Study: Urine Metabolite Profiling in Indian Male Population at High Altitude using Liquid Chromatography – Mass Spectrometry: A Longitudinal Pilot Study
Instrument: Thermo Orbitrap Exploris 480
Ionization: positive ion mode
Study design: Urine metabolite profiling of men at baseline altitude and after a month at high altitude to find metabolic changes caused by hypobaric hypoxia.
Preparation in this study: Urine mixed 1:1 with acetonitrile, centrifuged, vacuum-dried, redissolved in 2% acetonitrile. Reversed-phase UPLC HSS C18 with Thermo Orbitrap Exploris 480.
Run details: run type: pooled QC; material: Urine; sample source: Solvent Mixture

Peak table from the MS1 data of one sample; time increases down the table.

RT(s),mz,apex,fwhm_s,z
916,127.0390,2.4e6,55,-
920,102.1277,5.3e6,7,-
923,152.0707,2.8e6,6,-
926,141.9586,3.3e6,17,-
927,102.1277,5.4e6,9,-
929,105.0335,1.1e7,12,-
929,211.1078,5.0e6,7,-
930,152.0706,2.9e6,9,-
938,102.1277,5.2e6,8,-
942,211.1078,4.8e6,19,-
945,180.0656,1.4e7,7,-
945,130.0499,6.8e6,10,-
945,141.9586,3.4e6,17,-
951,102.1277,5.5e6,11,-
952,105.0335,9.5e6,7,-
954,102.1277,5.2e6,6,-
